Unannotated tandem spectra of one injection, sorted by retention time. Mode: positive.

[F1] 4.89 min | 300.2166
++++, 60-100% | 86.089 / 102.086 / 123.059 / 143.068 / 202.084 / 216.170
+++, 25-60% | 56.957 / 81.088 / 159.026 / 193.058

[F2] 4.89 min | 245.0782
++++, 60-100% | 204.085 / 222.086
++, 5-25% | 54.949 / 84.054 / 98.992 / 145.047 / 202.080
+, 0-5% | 162.987 / 165.931 / 226.932

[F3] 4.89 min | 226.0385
++++, 60-100% | 54.968
+++, 25-60% | 83.043 / 90.963
++, 5-25% | 73.015 / 84.970

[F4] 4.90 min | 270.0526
++++, 60-100% | 99.035
+++, 25-60% | 99.986
++, 5-25% | 56.998 / 70.976 / 80.947 / 82.949 / 88.064 / 158.119 / 164.015 / 252.916

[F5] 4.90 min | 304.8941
++++, 60-100% | 163.969
+++, 25-60% | 102.096
++, 5-25% | 81.003 / 84.074 / 91.033 / 123.136 / 143.080 / 144.999 / 202.128
+, 0-5% | 168.826

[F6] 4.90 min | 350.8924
++++, 60-100% | 228.053
+++, 25-60% | 90.933 / 101.041
++, 5-25% | 123.144 / 202.005 / 214.805 / 242.926 / 283.023 / 304.695 / 333.039

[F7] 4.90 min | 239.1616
++++, 60-100% | 85.993 / 90.947 / 98.892 / 155.815 / 214.058 / 222.039
+++, 25-60% | 44.936 / 116.915 / 124.991 / 184.036

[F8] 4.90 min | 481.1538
++++, 60-100% | 216.918 / 228.864 / 277.101 / 302.024 / 374.049 / 416.769
+++, 25-60% | 240.918 / 283.806 / 301.260 / 366.906

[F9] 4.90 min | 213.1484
++++, 60-100% | 56.929 / 69.039 / 99.006
+++, 25-60% | 54.940 / 71.093 / 81.041 / 84.977 / 141.063
++, 5-25% | 82.970 / 126.008

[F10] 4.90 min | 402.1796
++++, 60-100% | 148.994 / 226.047 / 298.049
+++, 25-60% | 71.104 / 222.988 / 225.052 / 228.011 / 241.920 / 297.132 / 315.938

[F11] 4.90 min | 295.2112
++++, 60-100% | 224.992
+++, 25-60% | 91.079
++, 5-25% | 72.970 / 123.074 / 226.985
+, 0-5% | 102.090 / 202.075

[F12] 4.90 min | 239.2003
++++, 60-100% | 91.032 / 221.053
+++, 25-60% | 44.915 / 56.924 / 72.969 / 89.023 / 105.052
++, 5-25% | 59.033 / 123.020 / 163.119

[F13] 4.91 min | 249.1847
++++, 60-100% | 81.082 / 99.091 / 144.947 / 202.106 / 204.030 / 205.997 / 226.937 / 232.241
+++, 25-60% | 84.053 / 225.068

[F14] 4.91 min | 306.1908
++++, 60-100% | 99.085 / 164.990
+++, 25-60% | 163.977 / 182.893
++, 5-25% | 73.056 / 123.077 / 201.096 / 202.042
+, 0-5% | 54.905 / 111.076

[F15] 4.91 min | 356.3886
++++, 60-100% | 73.047 / 286.042
+++, 25-60% | 57.048 / 74.033 / 91.018 / 91.973 / 161.136 / 248.841 / 249.194 / 285.023

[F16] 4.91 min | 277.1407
++++, 60-100% | 156.991 / 235.085
+++, 25-60% | 56.945 / 159.003 / 221.167
++, 5-25% | 149.011 / 161.102 / 175.132 / 223.010 / 259.104

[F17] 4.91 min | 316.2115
++++, 60-100% | 216.154
+++, 25-60% | 102.076 / 176.065
++, 5-25% | 123.153 / 159.001
+, 0-5% | 56.973 / 215.755

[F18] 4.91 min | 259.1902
++++, 60-100% | 158.900 / 215.123
+++, 25-60% | 128.929 / 166.875 / 182.956 / 213.042 / 230.997 / 259.190
++, 5-25% | 111.077 / 175.014

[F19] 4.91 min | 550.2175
++++, 60-100% | 222.227 / 223.086 / 239.035 / 240.023 / 241.099
+++, 25-60% | 224.933 / 242.041 / 296.276 / 298.074 / 300.829

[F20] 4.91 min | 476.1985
++++, 60-100% | 102.079 / 221.042 / 223.236 / 224.961 / 226.898 / 240.059 / 241.150 / 298.122 / 300.226 / 372.301

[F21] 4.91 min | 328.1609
++++, 60-100% | 221.128 / 238.999
+++, 25-60% | 225.069
++, 5-25% | 72.955 / 98.987 / 143.057 / 164.117 / 186.909 / 202.106 / 227.031

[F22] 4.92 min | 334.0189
++++, 60-100% | 210.926
++, 5-25% | 84.885 / 163.965 / 192.872 / 228.880
+, 0-5% | 208.902 / 287.865

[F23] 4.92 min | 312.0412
++++, 60-100% | 222.006 / 240.040
+++, 25-60% | 72.911 / 226.011 / 239.091
++, 5-25% | 73.911 / 91.041 / 142.053 / 221.048 / 224.948

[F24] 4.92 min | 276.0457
++++, 60-100% | 203.989 / 222.072
++, 5-25% | 56.998 / 71.049 / 80.907 / 90.954 / 135.160 / 171.833 / 230.058 / 258.088

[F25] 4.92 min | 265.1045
++++, 60-100% | 102.087 / 144.913
+++, 25-60% | 56.984 / 80.987 / 84.089 / 99.045 / 123.098 / 158.905 / 176.953 / 246.069

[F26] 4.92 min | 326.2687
++++, 60-100% | 58.950
+++, 25-60% | 121.033
++, 5-25% | 56.925 / 71.006 / 85.079 / 88.906 / 117.052 / 146.987 / 163.973 / 183.144

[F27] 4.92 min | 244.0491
++++, 60-100% | 203.991 / 222.082
++, 5-25% | 54.973 / 84.111 / 84.890 / 144.970
+, 0-5% | 98.955 / 174.040 / 202.102 / 227.012

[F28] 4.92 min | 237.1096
++++, 60-100% | 237.111
+++, 25-60% | 58.960 / 81.074 / 91.024 / 219.189
++, 5-25% | 106.996 / 109.117 / 121.147 / 145.038 / 220.149

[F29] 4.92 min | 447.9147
++++, 60-100% | 98.942
+++, 25-60% | 92.028 / 208.808 / 211.008 / 318.877 / 320.909 / 361.736 / 362.046
++, 5-25% | 75.019 / 148.901

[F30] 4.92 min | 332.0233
++++, 60-100% | 208.940
+++, 25-60% | 148.974 / 191.045
++, 5-25% | 99.101 / 108.075 / 113.062 / 222.976 / 229.925 / 272.035 / 315.338

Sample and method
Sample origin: Homo sapiens
Instrument: Orbitrap Eclipse
Preparation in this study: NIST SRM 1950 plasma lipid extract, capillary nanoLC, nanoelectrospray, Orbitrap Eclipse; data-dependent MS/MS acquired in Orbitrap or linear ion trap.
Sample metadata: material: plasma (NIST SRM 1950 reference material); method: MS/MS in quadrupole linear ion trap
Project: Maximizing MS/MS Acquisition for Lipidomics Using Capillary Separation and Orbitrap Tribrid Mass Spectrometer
